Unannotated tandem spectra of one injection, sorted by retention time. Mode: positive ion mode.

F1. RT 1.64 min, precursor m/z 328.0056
++++ [> 60 %]:
162.054
+++ [25–60 %]:
246.008, 264.017
++ [5–25 %]:
84.048, 129.045, 144.048, 162.089, 163.056, 187.150, 202.018, 218.013, 220.030, 238.037, 254.031, 256.051, 282.028, 284.014, 300.012

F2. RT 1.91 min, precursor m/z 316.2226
++++ [> 60 %]:
277.130
+++ [25–60 %]:
173.128, 231.076, 259.119, 284.117
++ [5–25 %]:
87.065, 110.072, 149.057, 151.062, 164.984, 192.044, 203.036, 214.095, 233.140, 256.073, 276.057, 301.122, 302.124

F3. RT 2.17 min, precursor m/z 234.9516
++++ [> 60 %]:
234.951
+++ [25–60 %]:
198.930, 216.940
++ [5–25 %]:
100.987, 108.082, 129.046, 129.066, 152.958, 153.017, 165.020, 167.968, 168.977, 176.918, 191.026, 194.950, 196.926, 202.077, 216.020

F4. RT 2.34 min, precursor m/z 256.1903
++++ [> 60 %]:
238.181, 256.188
+++ [25–60 %]:
220.167, 235.956
++ [5–25 %]:
97.041, 109.087, 120.057, 120.082, 123.043, 129.136, 191.989, 200.930, 216.941, 217.941, 230.936, 234.948, 252.954, 253.966

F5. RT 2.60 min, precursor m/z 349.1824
++++ [> 60 %]:
349.182
+++ [25–60 %]:
136.075, 143.083
++ [5–25 %]:
57.012, 91.052, 104.053, 129.105, 142.085, 155.114, 169.036, 170.064, 187.109, 193.098, 203.119, 213.084, 255.088, 262.037, 271.138

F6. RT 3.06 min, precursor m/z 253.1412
++++ [> 60 %]:
234.952
+++ [25–60 %]:
198.933, 216.939
++ [5–25 %]:
97.992, 135.009, 145.069, 151.012, 157.022, 175.038, 182.082, 197.098, 200.921, 213.041, 216.973, 218.937, 230.936, 235.954, 246.085

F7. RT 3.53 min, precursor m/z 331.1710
++++ [> 60 %]:
259.152
+++ [25–60 %]:
331.172
++ [5–25 %]:
84.960, 91.056, 93.068, 154.074, 160.078, 179.076, 187.081, 209.044, 248.075, 257.066, 260.152, 329.191
+ [≤ 5 %]:
125.046, 209.087, 232.082, 255.085

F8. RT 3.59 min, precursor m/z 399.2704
++++ [> 60 %]:
399.270
++ [5–25 %]:
94.064, 95.086, 120.079, 132.057, 139.037, 182.085, 216.189, 222.021, 227.172, 228.976, 247.104, 251.113, 263.084, 283.171, 292.149, 334.092, 397.259

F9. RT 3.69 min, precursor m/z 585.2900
++++ [> 60 %]:
166.050
+++ [25–60 %]:
138.055, 585.291
++ [5–25 %]:
108.046, 116.069, 120.078, 122.060, 126.054, 148.040, 159.095, 167.051, 168.052, 233.165, 251.139, 276.169, 295.164, 488.264, 541.263

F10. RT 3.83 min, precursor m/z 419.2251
++++ [> 60 %]:
347.203, 419.221
++ [5–25 %]:
86.092, 108.088, 110.072, 112.076, 167.095, 171.081, 187.069, 188.107, 233.083, 234.046, 245.125, 274.085, 289.113, 348.212, 417.193, 417.275

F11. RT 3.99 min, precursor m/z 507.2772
++++ [> 60 %]:
435.259, 507.277
++ [5–25 %]:
130.055, 180.107, 186.077, 187.143, 204.086, 229.153, 251.141, 261.162, 333.171, 351.192, 366.189, 436.257, 445.225, 450.665, 467.209, 505.231

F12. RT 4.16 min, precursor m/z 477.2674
++++ [> 60 %]:
405.245, 477.266
++ [5–25 %]:
211.067, 229.071, 247.085, 248.095, 351.183, 405.320, 406.250, 407.254, 451.168
+ [≤ 5 %]:
159.082, 317.164, 333.192, 334.180, 347.210, 369.196, 434.152

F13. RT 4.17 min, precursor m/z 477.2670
++++ [> 60 %]:
405.245, 477.267
++ [5–25 %]:
120.079, 211.066, 229.076, 230.080, 247.082, 347.201, 351.184, 352.187, 369.061, 369.193, 406.249, 407.251, 419.268, 451.162
+ [≤ 5 %]:
95.081, 370.201

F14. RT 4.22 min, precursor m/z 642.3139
++++ [> 60 %]:
642.314
++ [5–25 %]:
167.074, 177.053
+ [≤ 5 %]:
103.058, 129.100, 174.066, 229.125, 275.205, 293.216, 347.174, 462.699, 482.146, 487.873, 524.160, 538.904, 568.739, 598.060, 627.291

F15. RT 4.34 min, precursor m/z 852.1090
++++ [> 60 %]:
159.093
+++ [25–60 %]:
142.064, 203.079
++ [5–25 %]:
86.094, 129.100, 172.079, 200.099, 217.081, 225.072, 324.093, 400.224, 418.194, 489.277, 539.181, 540.160, 583.671, 690.237, 849.303

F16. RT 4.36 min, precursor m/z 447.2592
++++ [> 60 %]:
375.235, 447.257
++ [5–25 %]:
376.240
+ [≤ 5 %]:
88.023, 105.067, 109.101, 110.069, 120.084, 124.072, 133.101, 134.026, 136.062, 137.059, 167.069, 213.158, 377.240

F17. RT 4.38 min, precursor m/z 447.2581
++++ [> 60 %]:
375.236, 447.256
++ [5–25 %]:
317.193, 351.177, 376.237, 445.256
+ [≤ 5 %]:
114.089, 124.076, 136.063, 155.102, 169.090, 213.161, 249.072, 271.204, 299.080, 348.108, 375.293, 377.247

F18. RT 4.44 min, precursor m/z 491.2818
++++ [> 60 %]:
419.262, 491.281
+++ [25–60 %]:
420.266
++ [5–25 %]:
210.147, 333.174, 334.177, 351.185, 361.214, 369.195, 370.201, 388.206, 421.267, 489.303
+ [≤ 5 %]:
136.076, 229.074, 247.087, 269.115, 352.186

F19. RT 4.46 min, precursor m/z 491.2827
++++ [> 60 %]:
419.261, 491.281
++ [5–25 %]:
229.072, 351.188, 369.197, 420.265, 421.271
+ [≤ 5 %]:
199.066, 255.170, 287.115, 301.140, 304.193, 311.140, 349.169, 367.126, 433.274, 447.275, 489.319

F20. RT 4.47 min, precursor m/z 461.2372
++++ [> 60 %]:
389.214, 461.236
++ [5–25 %]:
109.095, 135.115, 185.100, 195.136, 243.136, 244.043, 251.096, 331.209, 332.213, 347.182, 376.123, 389.346, 390.216, 391.215, 403.232, 459.280

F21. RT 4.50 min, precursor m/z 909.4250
++++ [> 60 %]:
909.427
++ [5–25 %]:
120.081, 121.087, 183.146, 246.104, 260.046, 261.220, 287.169, 343.167, 455.174, 476.333, 541.297, 573.871, 613.064, 618.327, 697.006, 767.780, 863.897

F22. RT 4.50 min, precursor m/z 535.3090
++++ [> 60 %]:
463.288, 535.308
++ [5–25 %]:
411.227, 429.229, 464.286, 465.290
+ [≤ 5 %]:
91.056, 142.949, 182.096, 247.084, 370.860, 405.241, 445.219, 465.255, 466.252, 517.310, 533.340, 533.372

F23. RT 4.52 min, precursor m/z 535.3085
++++ [> 60 %]:
463.287, 535.307
++ [5–25 %]:
105.066, 293.075, 429.223, 464.288, 465.286, 533.356
+ [≤ 5 %]:
129.102, 164.133, 197.129, 239.112, 269.742, 323.101, 404.110, 448.233, 478.343, 504.210

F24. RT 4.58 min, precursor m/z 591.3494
++++ [> 60 %]:
278.191
++ [5–25 %]:
233.132, 279.193
+ [≤ 5 %]:
105.069, 117.069, 191.087, 234.136

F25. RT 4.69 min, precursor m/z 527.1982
++++ [> 60 %]:
411.221, 429.234
+++ [25–60 %]:
95.083, 167.070, 355.265, 393.210, 430.234, 449.252, 527.197
++ [5–25 %]:
109.105, 170.097, 207.136, 284.098, 371.266, 427.186, 445.223, 447.240, 465.273

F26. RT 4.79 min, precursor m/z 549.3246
++++ [> 60 %]:
477.305, 549.324
++ [5–25 %]:
478.308, 479.303, 547.358
+ [≤ 5 %]:
147.042, 163.116, 184.073, 227.136, 278.192, 331.168, 344.150, 356.268, 371.140, 388.192, 413.266, 419.273, 477.365

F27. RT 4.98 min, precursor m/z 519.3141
++++ [> 60 %]:
447.292, 519.314
+++ [25–60 %]:
448.296
+ [≤ 5 %]:
197.107, 197.129, 215.116, 227.155, 310.175, 447.356, 449.298

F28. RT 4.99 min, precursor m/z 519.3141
++++ [> 60 %]:
447.293, 519.313
++ [5–25 %]:
448.297
+ [≤ 5 %]:
449.297

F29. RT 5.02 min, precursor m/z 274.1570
++++ [> 60 %]:
133.103, 143.084, 206.117, 215.119, 233.086
+++ [25–60 %]:
107.084, 129.073, 135.119, 147.115, 149.133, 161.134, 178.102, 189.170, 190.095, 196.121, 198.106, 205.101, 239.177

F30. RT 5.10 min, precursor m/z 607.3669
++++ [> 60 %]:
607.365
+++ [25–60 %]:
535.344
++ [5–25 %]:
413.268, 414.268, 536.349
+ [≤ 5 %]:
125.019, 168.103, 174.082, 185.134, 238.111, 279.230, 298.129, 420.135, 422.151, 431.277, 491.247, 501.308, 556.640

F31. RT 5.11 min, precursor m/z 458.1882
++++ [> 60 %]:
335.189
+++ [25–60 %]:
317.179, 336.193, 353.200
++ [5–25 %]:
123.081, 209.153, 269.111, 271.119, 279.975, 318.182, 333.173, 354.204
+ [≤ 5 %]:
81.068, 153.066, 205.068, 300.923, 333.149, 335.951

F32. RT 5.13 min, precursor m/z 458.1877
++++ [> 60 %]:
317.176, 335.188, 353.199
++ [5–25 %]:
77.109, 175.108, 183.149, 190.060, 227.064, 290.127, 291.107, 318.181, 333.178, 336.191, 337.182, 354.200, 369.188, 371.206, 382.197

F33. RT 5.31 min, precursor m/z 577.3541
++++ [> 60 %]:
577.356
+++ [25–60 %]:
505.334
++ [5–25 %]:
289.192, 506.338
+ [≤ 5 %]:
120.081, 176.107, 188.145, 245.170, 317.184, 447.298, 507.346

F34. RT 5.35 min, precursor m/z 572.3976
++++ [> 60 %]:
131.070, 505.334
+++ [25–60 %]:
150.097, 310.169, 411.138, 455.318, 465.810, 467.259, 557.316
++ [5–25 %]:
125.102, 151.110, 159.119, 290.107, 313.902, 351.049, 390.429, 416.326, 422.367

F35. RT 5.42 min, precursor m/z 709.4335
++++ [> 60 %]:
709.434
++ [5–25 %]:
229.156, 431.262, 487.268, 637.411
+ [≤ 5 %]:
217.102, 283.168, 414.090, 421.053, 447.228, 448.953, 489.297, 519.013, 576.418, 612.130, 614.266, 638.410, 643.296

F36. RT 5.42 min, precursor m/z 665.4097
++++ [> 60 %]:
665.407
++ [5–25 %]:
107.090, 121.094, 149.135, 164.918, 240.143, 274.932, 279.236, 291.144, 295.220, 296.114, 330.701, 427.128, 432.883, 433.247, 461.068, 593.392, 663.401

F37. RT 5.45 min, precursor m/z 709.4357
++++ [> 60 %]:
709.433
++ [5–25 %]:
96.926, 159.109, 197.767, 213.090, 213.174, 236.180, 260.219, 285.151, 302.121, 387.253, 407.977, 464.751, 545.218, 560.149, 637.418, 638.416, 651.429

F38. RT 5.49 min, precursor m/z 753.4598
++++ [> 60 %]:
753.458
++ [5–25 %]:
95.083, 136.060, 175.151, 241.192, 281.067, 374.225, 447.770, 498.580, 541.520, 568.603, 574.015, 580.266, 580.786, 610.906, 671.914, 677.175, 681.441

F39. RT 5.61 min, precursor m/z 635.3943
++++ [> 60 %]:
635.398
+++ [25–60 %]:
563.375
++ [5–25 %]:
564.378
+ [≤ 5 %]:
184.025, 246.037, 247.044, 269.106, 278.115, 311.220, 353.193, 354.199, 371.213, 422.815, 483.549, 498.264, 529.518, 564.435, 565.391

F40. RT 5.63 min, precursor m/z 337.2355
++++ [> 60 %]:
337.234
++ [5–25 %]:
77.008, 93.068, 122.102, 149.133, 159.121, 161.139, 175.059, 183.082, 213.032, 243.136, 246.113, 299.158, 307.873, 318.146, 319.195, 320.210, 335.191

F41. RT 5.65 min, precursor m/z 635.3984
++++ [> 60 %]:
635.398
+++ [25–60 %]:
563.375
++ [5–25 %]:
564.379
+ [≤ 5 %]:
353.203, 371.214, 447.285, 501.303, 505.331, 565.383

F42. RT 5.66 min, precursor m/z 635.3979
++++ [> 60 %]:
635.398
+++ [25–60 %]:
563.377
++ [5–25 %]:
564.378
+ [≤ 5 %]:
563.292, 565.380

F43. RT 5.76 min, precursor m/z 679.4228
++++ [> 60 %]:
679.423
++ [5–25 %]:
444.915, 446.228, 452.291, 532.757, 607.406, 619.594, 621.419
+ [≤ 5 %]:
96.082, 102.065, 121.083, 181.118, 198.094, 234.104, 486.772, 523.843, 553.479, 669.875

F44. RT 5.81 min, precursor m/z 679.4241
++++ [> 60 %]:
679.425
++ [5–25 %]:
126.055, 263.145, 326.178, 355.413, 369.204, 412.833, 420.335, 420.829, 422.829, 445.223, 448.818, 520.440, 520.612, 550.233, 592.687, 612.754, 621.428

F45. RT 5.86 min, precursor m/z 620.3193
++++ [> 60 %]:
230.042, 540.006, 558.016, 620.323
+++ [25–60 %]:
393.972, 413.270, 415.975, 455.987, 475.991, 477.991, 541.019
++ [5–25 %]:
125.990, 231.045, 309.948, 351.958, 352.946, 371.960, 413.976

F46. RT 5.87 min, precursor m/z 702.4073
++++ [> 60 %]:
333.181
++ [5–25 %]:
86.096, 116.069, 158.115, 215.142, 229.154, 287.177, 315.171, 316.169, 334.184, 402.240, 428.250, 446.266, 474.258, 475.263, 587.346
+ [≤ 5 %]:
288.185, 335.186

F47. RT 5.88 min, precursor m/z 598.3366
++++ [> 60 %]:
162.054, 208.061
+++ [25–60 %]:
146.058, 190.050, 355.264, 356.264
++ [5–25 %]:
143.087, 159.117, 163.057, 181.124, 209.066, 319.243, 367.728, 369.205, 373.273, 380.380, 422.813, 428.831

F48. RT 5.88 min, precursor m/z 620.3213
++++ [> 60 %]:
230.041, 540.007
+++ [25–60 %]:
393.969, 413.264, 475.996, 477.986, 558.013, 620.320
++ [5–25 %]:
125.992, 291.934, 309.947, 353.952, 396.977, 413.975, 414.264, 415.972, 455.990, 541.012

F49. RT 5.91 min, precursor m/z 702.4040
++++ [> 60 %]:
333.180
++ [5–25 %]:
83.025, 120.076, 156.077, 202.093, 250.203, 287.175, 309.176, 333.244, 358.417, 364.210, 407.852, 433.860, 437.191, 529.262, 529.491, 532.262, 644.018

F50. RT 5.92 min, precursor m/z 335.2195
++++ [> 60 %]:
335.219
+++ [25–60 %]:
119.087
++ [5–25 %]:
84.962, 93.001, 95.088, 134.073, 145.098, 163.065, 181.089, 195.075, 206.985, 227.061, 230.930, 246.082, 259.213, 268.878, 291.083, 310.194

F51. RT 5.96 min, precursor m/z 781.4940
++++ [> 60 %]:
781.493
++ [5–25 %]:
90.891, 191.034, 227.142, 349.672, 369.189, 446.665, 539.353, 560.742, 567.276, 629.725, 629.934, 643.417, 660.697, 709.473, 711.479, 751.552, 769.936

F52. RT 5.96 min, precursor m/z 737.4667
++++ [> 60 %]:
737.466
++ [5–25 %]:
86.006, 86.098, 110.073, 120.079, 137.136, 183.146, 345.207, 382.951, 419.777, 438.189, 518.419, 527.763, 544.564, 565.852, 650.714, 665.447, 666.451

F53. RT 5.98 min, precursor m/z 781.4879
++++ [> 60 %]:
781.492
++ [5–25 %]:
119.083, 129.104, 131.077, 163.149, 167.849, 357.281, 411.191, 447.220, 505.251, 519.851, 568.408, 573.624, 585.469, 592.711, 628.772, 709.470, 710.484

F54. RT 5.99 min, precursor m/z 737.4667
++++ [> 60 %]:
737.467
++ [5–25 %]:
51.037, 84.046, 110.071, 112.083, 207.110, 290.087, 319.243, 345.202, 369.189, 395.256, 510.017, 532.243, 582.351, 650.045, 665.444, 666.451, 667.440

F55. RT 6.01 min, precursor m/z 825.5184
++++ [> 60 %]:
825.517
++ [5–25 %]:
84.046, 205.085, 284.199, 345.137, 407.952, 472.177, 496.761, 515.233, 572.435, 575.883, 576.739, 589.376, 662.947, 697.232, 708.157, 738.648, 753.511

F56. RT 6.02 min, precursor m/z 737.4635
++++ [> 60 %]:
737.464
++ [5–25 %]:
183.114, 273.004, 285.695, 305.259, 329.140, 362.149, 410.212, 421.261, 457.009, 459.831, 480.190, 480.865, 541.127, 548.765, 583.095, 606.764, 665.436

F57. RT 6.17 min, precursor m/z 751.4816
++++ [> 60 %]:
751.478
++ [5–25 %]:
129.049, 129.102, 149.096, 211.144, 231.079, 244.086, 422.944, 441.345, 453.310, 461.243, 494.389, 550.228, 595.900, 607.760, 679.454, 680.460, 710.655

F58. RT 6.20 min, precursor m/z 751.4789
++++ [> 60 %]:
751.480
++ [5–25 %]:
679.460, 680.454
+ [≤ 5 %]:
129.102, 311.168, 331.263, 390.216, 426.783, 445.242, 464.814, 467.936, 525.181, 551.357, 588.507, 623.871, 699.617, 701.111, 744.456

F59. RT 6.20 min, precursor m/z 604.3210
++++ [> 60 %]:
214.048
+++ [25–60 %]:
413.266, 604.323
++ [5–25 %]:
215.052, 414.266, 471.809, 514.813
+ [≤ 5 %]:
136.076, 324.657, 354.177, 359.947, 371.209, 385.180, 400.064, 410.397, 449.256, 479.784, 492.292

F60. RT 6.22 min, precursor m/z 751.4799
++++ [> 60 %]:
751.480
++ [5–25 %]:
679.461
+ [≤ 5 %]:
129.051, 132.014, 160.043, 173.131, 240.140, 275.206, 465.300, 526.233, 538.268, 547.169, 576.990, 647.867, 654.395, 680.461, 680.541, 681.469

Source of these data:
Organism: Mus musculus
Instrument: maXis
Treatment: drinking water only (control)
Time: d1 before treatment
Treatment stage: Pre-treatment
Method: C18 reverse phase, positive ESI LC-MS/MS
Material: feces
